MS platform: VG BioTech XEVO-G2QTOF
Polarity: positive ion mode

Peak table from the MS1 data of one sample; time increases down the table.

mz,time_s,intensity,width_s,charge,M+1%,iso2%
169.087,399,6.0e2,1,-,-,-
241.192,399,5.6e2,1,-,-,-
551.231,399,1.1e3,3,-,-,-
218.199,399,5.7e2,1,-,-,-
287.236,400,1.2e3,2,-,-,-
453.273,400,5.8e2,1,-,-,-
533.228,400,5.9e2,3,-,-,-
609.249,400,6.4e2,1,-,-,-
235.204,401,8.2e2,1,-,-,-
551.240,401,7.8e2,2,-,-,-
269.228,401,1.0e3,2,1,26,-
287.239,401,1.4e3,3,-,-,-
439.291,401,5.6e2,1,-,-,-
218.201,401,8.0e2,1,-,-,-
269.231,402,6.3e2,2,-,-,-
439.286,402,5.5e2,1,1,35,-
406.285,402,8.4e2,1,-,-,-
751.391,402,1.2e3,1,-,-,-
751.381,402,1.5e3,1,-,-,-
691.361,402,1.3e3,3,-,-,-
487.267,402,6.6e2,1,1,28,-
794.436,402,7.5e2,2,-,-,-
287.235,403,5.8e2,1,-,-,-
425.297,403,1.1e3,2,-,-,-
273.223,403,7.8e2,2,-,-,-
441.301,403,1.6e3,2,-,-,-
255.211,403,1.4e3,3,1,20,-
609.277,403,7.9e2,1,1,31,-
1497.739,403,7.8e2,2,-,-,-
406.281,403,7.8e2,2,-,-,-
273.219,403,6.2e2,2,-,-,-
691.381,403,5.4e2,1,-,-,-
787.315,404,9.5e2,1,-,-,-
751.380,404,1.1e3,1,-,-,-
425.292,404,7.3e2,1,-,-,-
750.399,404,9.4e2,1,1,27,-
441.297,404,8.3e2,1,-,-,-
787.340,405,9.6e2,1,-,-,-
431.222,407,1.2e3,2,-,-,-
485.254,407,7.7e2,2,-,-,-
158.961,407,7.9e2,7,-,-,-
265.157,407,7.6e2,4,-,-,-
283.167,407,6.4e2,2,-,-,-
451.255,407,5.6e2,2,-,-,-
525.217,407,8.2e2,2,-,-,-
450.236,407,1.7e3,4,-,-,-
468.253,407,5.6e2,1,-,-,-
283.169,408,6.2e2,3,1,23,-
441.301,409,9.3e2,2,-,-,-
451.249,409,1.0e3,2,-,-,-
453.263,409,1.1e3,2,-,-,-
433.240,409,8.4e2,2,-,-,-
490.319,410,1.1e3,1,-,-,-
455.276,410,8.8e2,3,-,-,-
423.286,410,6.6e2,1,-,-,-
438.277,410,5.5e2,1,1,29,-
455.282,410,8.2e2,1,-,-,-
269.189,410,1.4e3,1,1,16,-
490.315,410,1.1e3,1,-,-,-
267.175,411,1.6e3,7,-,-,-
269.185,411,7.1e2,1,-,-,-
471.265,412,9.6e2,1,-,-,-
269.192,412,7.4e2,1,-,-,-
526.231,412,6.1e2,2,-,-,-
768.415,412,6.6e2,2,-,-,-
452.253,412,6.2e2,1,-,-,-
691.369,412,1.7e3,3,-,-,-
407.294,412,1.2e3,2,-,-,-
530.314,412,6.1e2,2,-,-,-
415.224,412,6.7e2,2,-,-,-
255.211,412,6.0e2,1,-,-,-
1012.507,413,1.7e3,1,-,-,-
434.231,413,5.9e2,1,-,-,-
692.372,413,1.1e3,1,-,-,-
752.395,413,1.0e3,2,-,-,-
471.276,413,1.2e3,1,1,18,-
955.524,413,1.2e3,3,-,-,-
284.603,413,1.0e3,4,2,32,-
530.306,413,5.7e2,1,1,28,-
692.378,413,5.4e2,1,-,-,-
173.096,413,5.5e2,3,-,-,-
415.224,413,8.0e2,1,-,-,-
757.364,413,5.6e2,1,-,-,-
266.631,413,9.0e2,4,1,30,-
1237.650,413,7.5e2,2,-,-,-
170.089,414,1.8e3,3,-,-,-
976.541,414,1.8e3,3,1,27,-
758.360,414,1.2e3,2,1,69,-
505.299,414,1.1e3,3,-,-,-
1002.004,414,7.4e2,1,-,-,-
937.507,414,1.2e3,2,-,-,-
515.230,414,1.0e3,3,-,-,-
533.332,414,9.6e2,3,-,-,-
1013.470,414,8.5e2,2,-,-,-
506.244,414,7.0e2,1,2,55,-
304.119,414,1.4e3,4,-,-,-
452.251,414,1.4e3,5,-,-,-
282.606,414,8.7e2,4,2,55,-
995.514,414,8.1e2,3,1,71,22
955.510,414,1.1e3,1,-,-,-
